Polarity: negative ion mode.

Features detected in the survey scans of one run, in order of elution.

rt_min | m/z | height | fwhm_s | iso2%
15.67 | 381.286 | 2.3e1 | 7 | -
15.67 | 376.708 | 2.0e1 | 6 | -
15.67 | 585.608 | 7.1e0 | 3 | -
15.69 | 308.749 | 2.4e1 | 3 | -
15.69 | 778.535 | 5.1e0 | 4 | -
15.69 | 471.337 | 1.6e1 | 5 | -
15.69 | 213.861 | 1.1e1 | 4 | -
15.70 | 274.789 | 3.0e1 | 2 | -
15.70 | 374.714 | 2.9e1 | 9 | -
15.70 | 466.349 | 6.1e0 | 5 | -
15.71 | 217.856 | 1.5e1 | 7 | -
15.72 | 184.865 | 3.4e1 | 13 | -
15.72 | 118.926 | 3.1e1 | 3 | -
15.72 | 169.876 | 1.8e1 | 5 | -
15.73 | 136.893 | 3.7e1 | 20 | -
15.74 | 599.393 | 1.1e1 | 3 | -
15.74 | 399.713 | 9.6e0 | 10 | -
15.75 | 383.709 | 2.2e1 | 6 | -
15.75 | 837.458 | 1.6e1 | 7 | -
15.75 | 265.149 | 8.8e0 | 3 | -
15.75 | 392.683 | 8.1e0 | 6 | -
15.76 | 481.339 | 1.6e1 | 6 | -
15.78 | 925.245 | 2.5e1 | 3 | -
15.78 | 102.931 | 1.4e1 | 4 | -
15.78 | 232.825 | 8.1e0 | 6 | -
15.79 | 465.349 | 1.1e1 | 4 | -
15.80 | 375.720 | 2.1e1 | 5 | -
15.80 | 310.742 | 1.6e1 | 7 | -
15.80 | 141.924 | 7.1e0 | 4 | -
15.80 | 406.269 | 2.3e1 | 4 | -
15.80 | 714.160 | 1.2e1 | 4 | -
15.81 | 827.355 | 5.1e0 | 4 | -
15.82 | 297.774 | 8.1e0 | 3 | -
15.83 | 637.146 | 1.4e1 | 8 | -
15.84 | 142.943 | 1.1e1 | 6 | -
15.85 | 274.792 | 3.7e1 | 7 | -
15.85 | 308.753 | 2.6e1 | 4 | -
15.85 | 169.870 | 9.1e0 | 4 | -
15.85 | 529.009 | 9.1e0 | 3 | -
15.85 | 171.869 | 7.1e0 | 4 | -
15.86 | 293.183 | 3.6e1 | 9 | -
15.86 | 197.854 | 2.1e1 | 3 | -
15.86 | 681.509 | 1.6e1 | 3 | -
15.86 | 145.923 | 1.2e1 | 5 | -
15.86 | 236.818 | 2.0e1 | 6 | -
15.87 | 114.936 | 3.5e1 | 24 | -
15.87 | 701.499 | 1.2e1 | 5 | -
15.88 | 699.499 | 1.2e1 | 4 | -
15.90 | 114.933 | 3.4e1 | 5 | -
15.90 | 208.837 | 1.6e1 | 5 | -
15.90 | 176.859 | 1.2e1 | 5 | -
15.91 | 925.251 | 2.1e1 | 11 | -
15.91 | 763.568 | 1.3e1 | 3 | -
15.91 | 189.854 | 1.0e1 | 6 | -
15.91 | 145.930 | 9.8e0 | 5 | -
15.91 | 172.868 | 9.2e0 | 3 | -
15.91 | 487.638 | 9.1e0 | 6 | -
15.91 | 713.186 | 2.8e1 | 6 | -
15.91 | 485.276 | 2.6e1 | 3 | -
15.92 | 109.939 | 8.1e0 | 6 | -
15.93 | 123.906 | 8.8e0 | 5 | -
15.95 | 655.524 | 1.0e1 | 4 | -
15.95 | 806.596 | 9.1e0 | 4 | -
15.96 | 192.837 | 8.9e0 | 8 | -
15.96 | 118.894 | 7.3e0 | 4 | -
15.97 | 198.857 | 2.2e1 | 4 | -
15.97 | 714.172 | 1.6e1 | 5 | -
15.97 | 214.855 | 6.9e0 | 4 | -
15.97 | 299.776 | 2.1e1 | 5 | -
15.97 | 222.840 | 1.7e1 | 4 | -
15.97 | 392.682 | 1.0e1 | 4 | -
15.97 | 241.797 | 8.1e0 | 5 | -
15.98 | 172.864 | 1.1e1 | 5 | -
15.98 | 197.808 | 1.0e1 | 7 | -
15.98 | 408.669 | 1.0e1 | 5 | -
15.99 | 276.788 | 1.2e1 | 9 | -
15.99 | 235.829 | 1.1e1 | 6 | -
15.99 | 120.900 | 8.1e0 | 3 | -
16.02 | 395.282 | 2.2e1 | 5 | -
16.03 | 683.538 | 3.2e1 | 5 | -
16.03 | 406.273 | 2.1e1 | 3 | -
16.03 | 925.222 | 1.9e1 | 2 | -
16.03 | 837.456 | 1.5e1 | 3 | -
16.03 | 183.856 | 1.2e1 | 7 | -
16.03 | 192.829 | 7.1e0 | 4 | -
16.04 | 102.938 | 1.9e1 | 3 | -
16.05 | 453.340 | 1.1e1 | 3 | -
16.06 | 299.783 | 1.5e1 | 7 | -
16.07 | 409.266 | 2.8e1 | 5 | -
16.07 | 236.819 | 2.0e1 | 8 | -
16.07 | 202.858 | 2.0e1 | 7 | -
16.07 | 274.794 | 1.9e1 | 4 | -
16.07 | 118.901 | 1.2e1 | 7 | -
16.07 | 355.149 | 1.1e1 | 5 | -
16.08 | 725.423 | 2.2e1 | 6 | -
16.09 | 424.373 | 2.3e1 | 6 | -
16.09 | 763.574 | 1.7e1 | 7 | -
16.10 | 888.683 | 9.9e0 | 6 | -
16.11 | 467.310 | 3.6e1 | 4 | -
16.11 | 114.938 | 2.5e1 | 5 | -
16.11 | 183.861 | 1.4e1 | 4 | -
16.12 | 217.866 | 1.2e1 | 7 | -
16.12 | 838.489 | 9.1e0 | 3 | -
16.12 | 710.524 | 8.1e0 | 6 | -
16.14 | 174.864 | 1.6e1 | 3 | -
16.15 | 183.855 | 1.6e1 | 3 | -
16.15 | 902.678 | 1.4e1 | 4 | -
16.16 | 197.858 | 1.4e1 | 3 | -
16.18 | 162.837 | 1.2e1 | 4 | -
16.18 | 123.899 | 6.1e0 | 4 | -
16.19 | 267.794 | 9.1e0 | 3 | -
16.19 | 283.776 | 1.3e1 | 4 | -
16.19 | 641.432 | 1.1e1 | 5 | -
16.19 | 312.739 | 9.1e0 | 4 | -
16.21 | 851.406 | 6.1e0 | 5 | -
16.22 | 925.229 | 3.3e1 | 8 | -
16.22 | 162.844 | 1.1e1 | 4 | -
16.23 | 451.329 | 1.9e1 | 3 | -
16.23 | 183.858 | 1.7e1 | 5 | -
16.23 | 197.853 | 1.6e1 | 4 | -
16.23 | 299.781 | 1.4e1 | 5 | -
16.23 | 789.197 | 1.0e1 | 6 | -
16.23 | 132.924 | 1.0e1 | 6 | -
16.23 | 150.888 | 8.1e0 | 5 | -
16.24 | 713.184 | 2.4e1 | 4 | -
16.24 | 277.150 | 6.1e0 | 4 | -
16.24 | 715.172 | 1.1e1 | 8 | -
16.24 | 851.406 | 6.1e0 | 5 | -
16.24 | 981.293 | 5.1e0 | 6 | -
16.25 | 406.271 | 2.3e1 | 9 | -
16.25 | 395.252 | 1.1e1 | 7 | -
16.26 | 160.846 | 1.4e1 | 4 | -
16.27 | 118.903 | 1.6e1 | 4 | -
16.27 | 185.862 | 1.2e1 | 4 | -
16.27 | 468.323 | 1.2e1 | 5 | -
16.28 | 627.450 | 2.5e1 | 3 | -
16.28 | 114.933 | 2.1e1 | 4 | -
16.28 | 763.564 | 1.9e1 | 2 | -
16.29 | 714.201 | 1.3e1 | 3 | -
16.29 | 283.783 | 1.3e1 | 6 | -
16.29 | 670.496 | 8.1e0 | 4 | -
16.30 | 202.856 | 2.5e1 | 2 | -
16.30 | 142.931 | 9.1e0 | 5 | -
16.30 | 742.426 | 2.3e1 | 5 | -
16.30 | 695.420 | 1.3e1 | 6 | -
16.30 | 132.989 | 5.1e0 | 5 | -
16.31 | 453.339 | 2.4e1 | 4 | -
16.31 | 222.843 | 1.4e1 | 7 | -
16.31 | 197.860 | 1.3e1 | 6 | -
16.31 | 267.799 | 1.2e1 | 7 | -
16.32 | 137.893 | 5.1e0 | 5 | -
16.33 | 902.677 | 2.0e1 | 8 | -
16.33 | 482.336 | 1.6e1 | 4 | -
16.33 | 195.815 | 1.4e1 | 4 | -
16.33 | 407.264 | 1.0e1 | 7 | -
16.34 | 198.863 | 2.9e1 | 8 | -
16.34 | 236.821 | 2.4e1 | 10 | -
16.35 | 237.821 | 8.8e0 | 5 | -
16.35 | 102.933 | 1.5e1 | 12 | -
16.35 | 160.842 | 1.2e1 | 3 | -
16.35 | 339.197 | 1.1e1 | 3 | -
16.35 | 172.863 | 7.1e0 | 5 | -
16.36 | 465.326 | 2.3e1 | 4 | -
16.37 | 184.864 | 3.5e1 | 16 | -
16.37 | 132.925 | 9.1e0 | 5 | -
16.37 | 509.339 | 9.1e0 | 4 | -
16.37 | 483.302 | 4.1e0 | 4 | -
16.38 | 383.703 | 1.2e1 | 8 | -
16.38 | 294.179 | 7.6e0 | 4 | -
16.39 | 235.818 | 2.0e1 | 3 | -
16.39 | 718.545 | 8.1e0 | 4 | -
16.40 | 263.165 | 2.5e1 | 5 | -
16.40 | 118.899 | 1.3e1 | 9 | -
16.40 | 142.931 | 7.1e0 | 4 | -
16.40 | 169.882 | 7.1e0 | 3 | -
16.40 | 902.661 | 3.0e1 | 3 | -
16.40 | 806.628 | 1.8e1 | 3 | -
16.40 | 197.803 | 1.4e1 | 4 | -
16.40 | 274.795 | 1.0e1 | 4 | -
16.41 | 926.236 | 1.7e1 | 5 | -
16.42 | 182.985 | 1.4e1 | 3 | -
16.42 | 299.776 | 8.1e0 | 5 | -
16.43 | 423.334 | 3.6e1 | 7 | -
16.43 | 764.580 | 2.1e1 | 5 | -
16.44 | 713.171 | 2.4e1 | 7 | -
16.44 | 407.272 | 1.2e1 | 4 | -
16.45 | 681.529 | 1.4e1 | 6 | -
16.45 | 339.205 | 1.2e1 | 5 | -
16.46 | 466.351 | 1.2e1 | 3 | -
16.46 | 459.323 | 6.1e0 | 3 | -
16.46 | 485.285 | 3.3e1 | 8 | -
16.46 | 197.813 | 1.9e1 | 5 | -
16.47 | 308.750 | 1.6e1 | 4 | -
16.48 | 283.780 | 9.1e0 | 4 | -
16.48 | 645.531 | 8.1e0 | 3 | -
16.49 | 467.306 | 1.9e1 | 4 | -
16.49 | 574.442 | 1.7e1 | 4 | -
16.49 | 781.601 | 6.9e0 | 3 | -
16.50 | 406.267 | 2.5e1 | 4 | -
16.51 | 711.485 | 3.1e1 | 7 | -
16.51 | 263.167 | 2.9e1 | 8 | -
16.51 | 197.809 | 1.4e1 | 10 | -
16.51 | 135.896 | 1.6e1 | 3 | -
16.51 | 132.992 | 6.7e0 | 4 | -
16.51 | 150.893 | 6.1e0 | 4 | -
16.52 | 198.869 | 1.8e1 | 7 | -
16.53 | 465.333 | 2.6e1 | 4 | -
16.53 | 925.223 | 2.2e1 | 2 | -
16.53 | 120.997 | 2.0e1 | 4 | -
16.54 | 162.835 | 1.2e1 | 3 | -
16.55 | 183.860 | 1.1e1 | 5 | -
16.56 | 485.278 | 2.6e1 | 9 | -
16.56 | 125.926 | 2.4e1 | 4 | -
16.56 | 510.344 | 6.7e0 | 5 | -
16.57 | 406.272 | 2.2e1 | 8 | -
16.57 | 135.892 | 1.2e1 | 2 | -
16.57 | 637.158 | 1.1e1 | 4 | -
16.57 | 715.150 | 9.4e0 | 4 | -
16.57 | 466.336 | 1.3e1 | 9 | -
16.58 | 691.532 | 2.3e1 | 11 | -
16.58 | 807.631 | 9.3e0 | 5 | -
16.58 | 142.935 | 8.1e0 | 3 | -
16.59 | 293.176 | 2.7e1 | 5 | -
16.59 | 692.546 | 1.7e1 | 4 | -
16.59 | 903.690 | 1.5e1 | 2 | -
16.60 | 714.184 | 1.3e1 | 4 | -
16.60 | 123.902 | 1.3e1 | 3 | -
16.60 | 654.480 | 6.1e0 | 6 | -
16.60 | 208.830 | 4.1e0 | 3 | -
16.61 | 713.479 | 3.1e1 | 7 | -
16.61 | 125.931 | 1.8e1 | 12 | -
16.61 | 178.855 | 7.5e0 | 4 | -
16.61 | 137.892 | 4.1e0 | 5 | -
16.62 | 263.161 | 1.9e1 | 6 | -
16.62 | 763.570 | 2.8e1 | 4 | -
16.62 | 184.865 | 2.6e1 | 2 | -
16.62 | 145.922 | 9.1e0 | 6 | -
16.63 | 325.185 | 3.4e1 | 4 | -
16.65 | 902.676 | 2.5e1 | 10 | -
16.66 | 902.667 | 1.8e1 | 5 | -
16.66 | 717.572 | 1.7e1 | 12 | -
16.67 | 713.184 | 3.1e1 | 7 | -
16.68 | 714.462 | 1.2e1 | 5 | -
16.68 | 683.506 | 3.7e1 | 3 | -
16.68 | 160.841 | 8.1e0 | 4 | -
16.69 | 646.539 | 7.1e0 | 3 | -
16.70 | 925.226 | 3.5e1 | 18 | -
16.71 | 763.578 | 3.3e1 | 5 | -
16.71 | 184.861 | 2.4e1 | 6 | -
16.71 | 220.824 | 1.8e1 | 4 | -
16.71 | 523.343 | 1.2e1 | 4 | -
16.72 | 168.989 | 4.9e0 | 5 | -
16.73 | 691.531 | 3.0e1 | 5 | -
16.73 | 118.904 | 1.3e1 | 4 | -
16.73 | 425.104 | 7.0e0 | 4 | -
16.74 | 132.869 | 7.1e0 | 6 | -
16.75 | 220.829 | 1.5e1 | 7 | -
16.75 | 685.490 | 1.4e1 | 3 | -
16.75 | 682.529 | 9.1e0 | 3 | -
16.76 | 901.657 | 3.0e1 | 4 | -
16.76 | 325.187 | 2.0e1 | 3 | -
16.76 | 692.544 | 2.0e1 | 8 | -
16.76 | 718.567 | 1.2e1 | 4 | -
16.77 | 216.856 | 1.4e1 | 6 | -
16.78 | 184.865 | 2.8e1 | 11 | -
16.78 | 293.179 | 2.1e1 | 3 | -
16.78 | 873.672 | 9.1e0 | 4 | -
16.79 | 485.286 | 2.7e1 | 4 | -
16.79 | 926.234 | 2.6e1 | 14 | -
16.79 | 125.928 | 2.4e1 | 5 | -
16.79 | 102.934 | 2.3e1 | 10 | -
16.79 | 683.510 | 3.6e1 | 4 | -
16.79 | 695.520 | 1.8e1 | 4 | -
16.81 | 118.931 | 1.3e1 | 5 | -
16.81 | 903.654 | 1.2e1 | 3 | -
16.81 | 132.902 | 9.6e0 | 7 | -
16.82 | 714.194 | 1.2e1 | 5 | -
16.83 | 406.272 | 2.8e1 | 11 | -
16.83 | 263.163 | 2.6e1 | 4 | -
16.84 | 123.904 | 6.7e0 | 6 | -
16.84 | 901.678 | 3.0e1 | 4 | -
16.84 | 339.195 | 1.4e1 | 4 | -
16.84 | 715.199 | 9.7e0 | 5 | -
16.85 | 806.603 | 1.7e1 | 5 | -
16.85 | 125.931 | 1.4e1 | 5 | -
16.85 | 789.219 | 1.4e1 | 7 | -
16.86 | 572.425 | 3.1e1 | 6 | -
16.86 | 805.632 | 2.9e1 | 8 | -
16.86 | 383.210 | 1.8e1 | 5 | -
16.86 | 264.161 | 7.3e0 | 3 | -
16.86 | 233.163 | 5.1e0 | 4 | -
16.87 | 118.902 | 1.8e1 | 8 | -
16.87 | 694.526 | 9.1e0 | 5 | -
16.87 | 980.789 | 5.1e0 | 5 | -
16.88 | 692.544 | 2.0e1 | 7 | -
16.88 | 114.931 | 1.2e1 | 7 | -
16.89 | 118.898 | 1.7e1 | 5 | -
16.90 | 485.277 | 3.6e1 | 5 | -
16.90 | 713.188 | 2.1e1 | 5 | -
16.90 | 495.320 | 1.6e1 | 7 | -
16.90 | 182.988 | 1.3e1 | 5 | -
16.91 | 719.585 | 1.3e1 | 6 | -
16.92 | 667.509 | 1.7e1 | 5 | -
16.94 | 114.936 | 1.6e1 | 16 | -
16.94 | 577.433 | 1.3e1 | 3 | -
16.94 | 183.859 | 8.1e0 | 4 | -
16.95 | 714.187 | 1.6e1 | 4 | -
16.95 | 406.278 | 2.6e1 | 6 | -
16.95 | 765.597 | 2.2e1 | 4 | -
16.95 | 713.487 | 1.9e1 | 5 | -
16.95 | 735.167 | 7.1e0 | 3 | -
16.96 | 325.186 | 2.3e1 | 5 | -
16.97 | 572.438 | 2.1e1 | 5 | -
16.98 | 692.535 | 2.3e1 | 2 | -
16.98 | 568.449 | 1.2e1 | 3 | -
16.99 | 339.209 | 1.3e1 | 2 | -
17.00 | 577.430 | 1.2e1 | 3 | -
17.01 | 541.427 | 2.5e1 | 5 | -
17.01 | 168.986 | 7.1e0 | 6 | -
17.01 | 118.902 | 2.3e1 | 3 | -
17.01 | 486.294 | 1.5e1 | 4 | -
17.01 | 162.843 | 1.2e1 | 6 | -
17.02 | 713.183 | 3.1e1 | 15 | -
17.02 | 717.569 | 2.1e1 | 7 | -
17.02 | 599.401 | 1.8e1 | 4 | -
17.02 | 102.935 | 1.6e1 | 11 | -
17.03 | 683.510 | 3.6e1 | 7 | -
17.03 | 178.850 | 2.1e1 | 5 | -
17.03 | 641.453 | 1.8e1 | 6 | -
17.03 | 132.905 | 1.3e1 | 5 | -
17.03 | 612.428 | 1.2e1 | 4 | -
17.04 | 981.582 | 2.9e1 | 8 | -
17.04 | 242.177 | 2.4e1 | 6 | -
17.04 | 263.168 | 2.0e1 | 8 | -
17.04 | 125.901 | 1.7e1 | 3 | -
17.04 | 903.662 | 1.2e1 | 3 | -
17.04 | 789.217 | 1.2e1 | 8 | -
17.04 | 1351.957 | 1.1e1 | 4 | -
17.04 | 441.267 | 1.0e1 | 3 | -
17.04 | 557.390 | 5.1e0 | 5 | -
17.05 | 132.866 | 2.0e1 | 5 | -
17.05 | 669.496 | 1.9e1 | 3 | -
17.05 | 902.686 | 1.3e1 | 4 | -
17.05 | 132.991 | 1.0e1 | 13 | -
17.06 | 568.436 | 1.5e1 | 4 | -
17.06 | 421.233 | 9.7e0 | 4 | -
17.06 | 160.846 | 8.3e0 | 6 | -
17.06 | 727.492 | 6.5e0 | 2 | -
17.06 | 691.532 | 3.5e1 | 18 | -
17.06 | 236.822 | 2.9e1 | 5 | -
17.06 | 220.828 | 2.8e1 | 6 | -
17.06 | 719.594 | 9.4e0 | 4 | -
17.07 | 232.821 | 1.2e1 | 4 | -
17.07 | 811.170 | 8.1e0 | 2 | -
17.08 | 113.988 | 5.1e0 | 13 | -
17.09 | 138.023 | 5.1e0 | 4 | -
17.10 | 125.927 | 1.2e1 | 4 | -
17.10 | 735.144 | 6.4e0 | 4 | -
17.11 | 573.446 | 1.2e1 | 3 | -
17.11 | 735.524 | 1.0e1 | 8 | -
17.11 | 185.866 | 8.1e0 | 7 | -
17.11 | 518.962 | 8.1e0 | 6 | -
17.12 | 406.274 | 3.2e1 | 8 | -
17.12 | 764.587 | 2.8e1 | 4 | -
17.12 | 222.841 | 2.6e1 | 7 | -
17.12 | 717.541 | 2.6e1 | 4 | -
17.12 | 113.988 | 5.1e0 | 13 | -
17.12 | 473.258 | 1.0e1 | 5 | -
17.12 | 395.268 | 7.1e0 | 6 | -
17.12 | 650.254 | 6.1e0 | 3 | -
17.13 | 653.485 | 2.4e1 | 5 | -
17.13 | 132.901 | 2.1e1 | 4 | -
17.13 | 102.931 | 1.3e1 | 8 | -
17.13 | 145.924 | 1.2e1 | 7 | -
17.13 | 312.836 | 8.1e0 | 6 | -
17.14 | 682.500 | 1.4e1 | 4 | -
17.14 | 829.473 | 7.1e0 | 7 | -
17.15 | 184.863 | 2.5e1 | 4 | -
17.15 | 667.527 | 1.5e1 | 5 | -
17.15 | 137.890 | 1.4e1 | 11 | -
17.15 | 197.863 | 9.1e0 | 3 | -
17.15 | 368.975 | 9.1e0 | 3 | -
17.15 | 468.319 | 8.7e0 | 3 | -
17.16 | 585.381 | 2.3e1 | 4 | -
17.16 | 220.819 | 1.9e1 | 4 | -
17.16 | 132.870 | 1.2e1 | 6 | -
17.16 | 754.528 | 5.1e0 | 4 | -
17.17 | 325.184 | 2.5e1 | 8 | -
17.17 | 926.232 | 2.2e1 | 17 | -
17.17 | 235.826 | 1.8e1 | 7 | -
17.17 | 182.990 | 2.0e1 | 4 | -
17.17 | 573.423 | 8.1e0 | 3 | -
17.19 | 925.226 | 3.5e1 | 10 | -
17.19 | 683.499 | 2.3e1 | 3 | -
17.19 | 339.203 | 1.9e1 | 13 | -
17.19 | 737.600 | 1.6e1 | 5 | -
17.19 | 337.197 | 8.1e0 | 5 | -
17.20 | 698.507 | 1.4e1 | 4 | -
17.20 | 486.283 | 1.0e1 | 6 | -
17.21 | 263.164 | 2.9e1 | 15 | -
